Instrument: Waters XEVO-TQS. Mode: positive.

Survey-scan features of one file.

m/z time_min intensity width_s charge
326.561 4.75 8.6e6 47 -
139.945 4.75 7.1e6 16 -
667.040 4.75 6.9e6 35 -
140.073 4.75 6.7e6 32 -
578.964 4.80 8.3e6 44 -
667.232 4.80 7.7e6 16 -
305.692 4.85 7.4e6 25 -
584.725 4.90 9.0e6 25 -
562.578 4.90 7.9e6 38 -
623.002 4.96 7.7e6 28 -
628.123 4.96 7.3e6 35 -
583.765 4.96 7.3e6 22 -
623.131 4.96 7.3e6 123 -
518.602 4.96 7.1e6 35 -
608.280 4.96 6.5e6 25 -
628.635 5.01 7.3e6 54 -
562.065 5.06 8.6e6 76 -
563.986 5.06 7.6e6 47 -
516.362 5.06 7.4e6 32 -
607.960 5.06 6.9e6 28 -
584.853 5.06 6.7e6 16 -
583.829 5.12 7.2e6 13 -
754.730 5.17 7.5e6 44 -
606.552 5.22 7.6e6 47 -
564.050 5.22 7.2e6 22 -
666.848 5.22 7.2e6 60 -
562.001 5.22 7.0e6 32 -
518.090 5.27 7.5e6 32 -
459.903 5.27 7.2e6 25 -
474.114 5.33 8.9e6 25 -
583.893 5.33 7.3e6 22 -
606.168 5.38 9.3e6 32 -
798.767 5.38 7.9e6 79 -
326.049 5.38 7.4e6 70 -
652.062 5.38 7.3e6 54 -
496.134 5.38 6.7e6 57 -
798.959 5.43 8.3e6 19 -
358.249 5.43 6.8e6 25 -
518.218 5.48 9.1e6 32 -
584.725 5.48 9.0e6 19 -
797.679 5.48 7.4e6 25 -
487.877 5.48 6.8e6 25 -
117.665 5.48 6.4e6 57 -
326.561 5.54 8.0e6 28 -
149.996 5.54 7.4e6 28 -
473.986 5.59 7.9e6 57 -
608.216 5.59 7.7e6 92 -
584.085 5.64 1.1e7 247 -
628.507 5.64 8.8e6 25 -
622.938 5.64 7.3e6 35 -
628.635 5.64 6.8e6 28 -
623.387 5.64 6.6e6 19 -
496.262 5.70 9.7e6 32 -
628.123 5.70 7.6e6 35 -
516.426 5.70 6.5e6 28 -
622.875 5.80 9.1e6 114 -
797.679 5.80 7.2e6 22 -
528.268 5.80 6.8e6 19 -
584.661 5.85 1.1e7 127 -
326.305 5.85 7.9e6 117 -
608.088 5.85 7.7e6 57 -
652.190 5.85 7.3e6 28 -
489.605 5.85 6.9e6 38 -
496.198 5.85 6.7e6 19 -
518.154 5.91 8.2e6 19 -
534.797 5.91 6.4e6 44 -
798.831 5.96 7.7e6 44 -
798.767 5.96 7.0e6 38 -
579.156 5.96 7.0e6 60 -
388.528 6.01 8.5e6 35 -
562.578 6.01 7.8e6 47 -
579.284 6.01 7.8e6 44 -
628.507 6.01 7.3e6 35 -
651.998 6.06 7.4e6 41 -
623.002 6.12 8.4e6 101 -
666.848 6.12 7.6e6 16 -
607.960 6.17 7.0e6 32 -
496.262 6.22 7.4e6 25 -
326.433 6.33 6.6e6 16 -
711.398 6.38 6.4e6 32 -
750.314 6.49 1.0e7 196 -
623.067 6.49 8.5e6 266 -
562.065 6.49 8.1e6 79 -
622.682 6.54 1.3e7 399 -
666.976 6.54 8.9e6 155 -
388.400 6.54 8.8e6 66 -
606.232 6.54 8.3e6 222 -
608.152 6.54 8.2e6 117 -
584.021 6.54 7.5e6 25 -
667.040 6.54 7.5e6 193 -
362.730 6.54 6.6e6 22 -
622.746 6.59 9.5e6 396 -
652.126 6.59 9.0e6 70 -
622.810 6.59 8.5e6 19 -
515.978 6.59 8.1e6 19 -
711.206 6.64 8.9e6 335 -
606.168 6.64 8.5e6 47 -
623.259 6.64 6.9e6 98 -
652.382 6.64 6.8e6 32 -
622.938 6.70 8.1e6 158 -
623.194 6.70 7.8e6 108 -
652.062 6.70 7.8e6 28 -
561.937 6.70 7.3e6 19 -
534.669 6.75 1.2e7 392 -
401.715 6.75 8.1e6 190 -
754.730 6.75 8.1e6 193 -
305.692 6.80 7.2e6 63 -
474.114 6.80 6.6e6 32 -
564.242 6.86 9.4e6 161 -
753.642 6.86 8.7e6 95 -
474.242 6.86 8.5e6 108 -
564.306 6.91 8.3e6 272 -
496.454 6.91 7.9e6 41 -
358.185 6.91 6.2e6 28 -
606.488 6.96 9.7e6 209 -
326.433 6.96 7.8e6 35 -
239.818 6.96 7.3e6 57 -
798.447 7.01 1.2e7 696 -
578.708 7.01 1.1e7 361 -
753.770 7.01 1.1e7 617 -
798.511 7.01 1.0e7 671 -
798.703 7.01 8.3e6 310 -
752.426 7.01 8.2e6 190 -
326.177 7.01 7.6e6 35 -
579.284 7.01 7.2e6 22 -
797.999 7.07 1.2e7 462 -
711.334 7.07 9.0e6 190 -
518.474 7.07 8.3e6 51 -
326.369 7.07 7.6e6 38 -
496.198 7.12 8.5e6 111 -
606.104 7.12 6.7e6 28 -
358.057 7.12 6.6e6 22 -
606.424 7.17 9.1e6 250 -
518.538 7.17 8.5e6 32 -
608.280 7.17 7.6e6 51 -
388.400 7.17 7.5e6 22 -
666.912 7.17 7.3e6 73 -
118.305 7.23 1.9e7 294 -
490.565 7.23 1.3e7 680 -
754.795 7.23 7.3e6 130 -
490.693 7.23 7.0e6 54 -
358.249 7.23 6.1e6 22 -
797.935 7.28 1.2e7 478 -
117.665 7.28 1.1e7 171 -
577.620 7.28 1.1e7 348 -
578.964 7.28 8.9e6 136 -
474.306 7.28 8.7e6 54 -
139.817 7.28 8.1e6 57 -
140.201 7.28 8.0e6 54 -
140.137 7.28 8.0e6 25 -
474.370 7.28 7.3e6 44 -
564.370 7.28 7.3e6 32 -
607.768 7.28 6.6e6 32 -
118.049 7.33 2.4e7 291 -
139.945 7.33 8.6e6 76 -
797.743 7.33 8.4e6 171 -
534.733 7.33 8.4e6 209 -
139.753 7.33 8.2e6 57 -
650.334 7.33 6.9e6 32 -
562.578 7.38 8.4e6 44 -
584.021 7.38 7.2e6 85 -
388.080 7.38 7.2e6 22 -
117.793 7.44 1.6e7 304 -
446.461 7.44 1.3e7 642 -
666.784 7.44 9.0e6 297 -
650.206 7.44 7.9e6 22 -
539.918 7.44 7.7e6 25 -
139.689 7.44 7.0e6 28 -
579.028 7.44 6.6e6 32 -
651.934 7.44 6.5e6 54 -
798.767 7.49 9.0e6 76 -
489.605 7.49 8.1e6 130 -
667.104 7.49 7.7e6 38 -
623.323 7.49 7.4e6 101 -
607.960 7.49 7.3e6 44 -
520.331 7.49 6.3e6 19 -
754.858 7.49 6.1e6 22 -
584.533 7.54 9.4e6 139 -
578.772 7.54 8.7e6 269 -
579.092 7.54 7.7e6 139 -
564.178 7.54 7.2e6 177 -
326.241 7.54 7.1e6 16 -
651.998 7.54 6.2e6 32 -
798.191 7.59 1.3e7 630 -
753.706 7.59 1.1e7 351 -
518.218 7.59 9.1e6 196 -
140.009 7.59 8.4e6 73 -
623.259 7.59 7.6e6 54 -
140.073 7.59 7.5e6 95 -
564.434 7.59 7.0e6 16 -
666.720 7.65 9.5e6 351 -
754.602 7.70 1.0e7 351 -
118.433 7.70 9.6e6 123 -
628.379 7.70 7.5e6 92 -
534.925 7.70 7.2e6 63 -
118.241 7.75 2.3e7 225 -
117.985 7.75 2.1e7 240 -
117.857 7.75 1.9e7 193 -
797.871 7.75 1.1e7 389 -
358.121 7.75 9.2e6 101 -
652.126 7.75 8.0e6 66 -
578.900 7.75 7.9e6 196 -
607.832 7.75 7.1e6 95 -
358.313 7.75 6.4e6 19 -
606.104 7.75 6.4e6 19 -
118.113 7.81 2.2e7 291 -
754.538 7.81 1.2e7 437 -
622.810 7.81 8.1e6 127 -
540.622 7.81 7.9e6 60 -
628.507 7.81 7.6e6 76 -
534.861 7.81 7.6e6 19 -
667.360 7.81 7.2e6 47 -
535.309 7.81 6.0e6 19 -
490.629 7.86 1.0e7 301 -
622.875 7.86 8.4e6 136 -
534.797 7.86 7.5e6 130 -
520.202 7.86 7.3e6 89 -
520.267 7.86 6.9e6 66 -
535.245 7.86 6.4e6 47 -
608.408 7.91 7.9e6 104 -
539.918 7.91 7.3e6 22 -
474.306 7.91 7.1e6 98 -
606.552 7.91 7.1e6 35 -
623.387 7.91 6.8e6 47 -
117.729 7.96 1.4e7 316 -
754.666 7.96 9.7e6 253 -
139.881 7.96 8.9e6 79 -
652.062 7.96 7.0e6 60 -
628.315 8.02 8.5e6 203 -
564.050 8.02 7.4e6 187 -
490.757 8.02 6.2e6 63 -
535.117 8.02 6.1e6 28 -
358.249 8.02 5.6e6 35 -
496.262 8.07 7.4e6 41 -
652.382 8.07 6.9e6 51 -
584.661 8.12 7.3e6 22 -
711.334 8.12 6.9e6 79 -
650.398 8.12 6.4e6 44 -
520.075 8.12 6.2e6 35 -
667.168 8.17 7.9e6 66 -
583.957 8.17 7.5e6 54 -
496.390 8.17 7.2e6 35 -
584.597 8.17 6.7e6 79 -
519.946 8.17 6.1e6 73 -
623.131 8.23 7.8e6 123 -
651.998 8.23 7.4e6 76 -
518.154 8.23 7.3e6 89 -
535.053 8.23 7.2e6 47 -
533.581 8.23 6.5e6 54 -
535.437 8.23 6.0e6 41 -
562.513 8.28 8.3e6 89 -
578.836 8.28 8.2e6 149 -
564.114 8.28 7.9e6 130 -
474.178 8.28 7.3e6 79 -
562.578 8.28 7.0e6 63 -
149.740 8.33 1.9e7 133 -
149.676 8.33 1.4e7 136 -
445.693 8.33 1.0e7 323 -
579.220 8.33 7.6e6 101 -
579.156 8.33 7.5e6 127 -
666.912 8.33 7.4e6 70 -
579.348 8.33 6.7e6 54 -
583.829 8.33 6.5e6 28 -
667.104 8.33 5.7e6 57 -
150.253 8.39 2.4e7 127 -
665.632 8.39 1.1e7 304 -
446.525 8.39 9.9e6 294 -
540.494 8.39 8.5e6 89 -
606.488 8.39 7.5e6 66 -
579.412 8.39 6.8e6 47 -
118.177 8.44 2.2e7 291 -
608.216 8.44 8.9e6 133 -
608.024 8.44 8.6e6 133 -
608.344 8.44 7.8e6 47 -
563.858 8.44 7.2e6 82 -
607.960 8.44 7.2e6 51 -
149.804 8.49 2.3e7 108 -
149.868 8.49 2.3e7 133 -
797.807 8.49 9.5e6 405 -
562.065 8.49 8.3e6 54 -
628.507 8.49 8.1e6 35 -
623.002 8.49 8.0e6 92 -
623.194 8.49 7.6e6 47 -
534.861 8.49 6.5e6 32 -
150.125 8.54 2.7e7 139 -
150.189 8.54 2.6e7 111 -
149.996 8.54 2.6e7 139 -
149.932 8.54 2.4e7 114 -
150.060 8.54 2.3e7 136 -
150.317 8.54 2.1e7 136 -
518.282 8.54 9.0e6 155 -
711.398 8.54 7.6e6 47 -
139.945 8.54 6.9e6 16 -
842.227 8.60 6.2e6 28 -
628.571 8.60 5.9e6 70 -
583.893 8.65 7.8e6 35 -
606.296 8.65 7.5e6 51 -
753.642 8.65 7.5e6 35 -
121.122 8.65 7.0e6 25 -
535.117 8.65 7.0e6 44 -
496.198 8.65 6.6e6 41 -
117.921 8.70 2.2e7 282 -
150.381 8.70 1.9e7 127 -
579.028 8.70 8.5e6 82 -
608.280 8.70 8.1e6 76 -
666.848 8.70 7.9e6 158 -
520.138 8.70 7.3e6 70 -
842.163 8.70 6.9e6 44 -
755.051 8.70 6.8e6 25 -
149.612 8.75 8.3e6 57 -
667.232 8.75 7.9e6 66 -
608.152 8.75 7.5e6 82 -
445.629 8.75 6.8e6 66 -
118.369 8.81 1.7e7 253 -
150.445 8.81 1.1e7 130 -
606.360 8.81 8.7e6 85 -
841.907 8.81 6.4e6 25 -
606.104 8.81 6.0e6 38 -
628.443 8.86 7.4e6 142 -
606.616 8.86 6.9e6 54 -
652.062 8.86 6.5e6 19 -
535.373 8.86 6.1e6 32 -
621.594 8.91 7.7e6 101 -
490.693 8.91 6.9e6 44 -
651.934 8.97 7.7e6 44 -
534.925 8.97 6.3e6 44 -
535.181 8.97 6.2e6 54 -
539.790 9.02 7.3e6 28 -
358.313 9.02 6.0e6 44 -
711.270 9.07 6.8e6 95 -
496.326 9.12 8.5e6 111 -
564.434 9.12 7.4e6 60 -
667.168 9.12 7.0e6 35 -
358.185 9.12 6.3e6 22 -
402.611 9.18 9.1e6 28 -
610.009 9.23 8.1e6 16 -
685.155 9.28 1.5e7 19 -
684.066 9.33 3.0e7 19 -
683.874 9.33 2.9e7 22 -
683.938 9.33 2.9e7 22 -
683.810 9.33 2.9e7 22 -
684.002 9.33 2.9e7 19 -
684.130 9.33 2.7e7 22 -
684.195 9.33 2.6e7 25 -
683.682 9.33 2.5e7 22 -
683.746 9.33 2.4e7 22 -
683.618 9.33 2.3e7 25 -
684.450 9.33 2.2e7 28 -
683.554 9.33 2.2e7 22 -
684.258 9.33 2.1e7 22 -
684.514 9.33 2.1e7 35 -
684.387 9.33 2.1e7 25 -
684.643 9.33 2.0e7 25 -
684.835 9.33 2.0e7 22 -
684.706 9.33 2.0e7 32 -
685.091 9.33 2.0e7 19 -
684.322 9.33 2.0e7 22 -
684.771 9.33 1.9e7 32 -
684.579 9.33 1.9e7 19 -
684.963 9.33 1.8e7 19 -
684.899 9.33 1.8e7 32 -
685.027 9.33 1.7e7 25 -
683.490 9.33 1.7e7 32 -
685.283 9.33 1.7e7 22 -
685.539 9.33 1.7e7 16 -
685.219 9.33 1.6e7 25 -
685.411 9.33 1.6e7 32 -
685.347 9.33 1.5e7 19 -
685.923 9.33 1.5e7 28 -
683.426 9.33 1.5e7 16 -
685.603 9.33 1.5e7 16 -
686.051 9.33 1.5e7 19 -
685.859 9.33 1.4e7 19 -
686.115 9.33 1.4e7 13 -
685.731 9.33 1.4e7 22 -
685.667 9.33 1.4e7 16 -
685.475 9.33 1.3e7 16 -
685.795 9.33 1.3e7 16 -
685.987 9.33 1.3e7 16 -
686.179 9.33 1.2e7 13 -
686.243 9.33 1.1e7 13 -
240.330 9.33 7.7e6 51 -
760.491 9.39 1.3e7 16 -
516.682 9.39 1.3e7 240 -
798.767 9.39 8.4e6 25 -
757.995 9.44 3.1e7 19 -
757.867 9.44 3.1e7 19 -
758.059 9.44 3.0e7 19 -
758.187 9.44 2.9e7 16 -
757.611 9.44 2.8e7 19 -
758.315 9.44 2.8e7 22 -
757.931 9.44 2.7e7 19 -
757.803 9.44 2.7e7 22 -
758.123 9.44 2.7e7 22 -
759.019 9.44 2.6e7 19 -
757.739 9.44 2.6e7 22 -
758.379 9.44 2.6e7 19 -
758.827 9.44 2.6e7 19 -
758.955 9.44 2.5e7 19 -
757.675 9.44 2.5e7 22 -
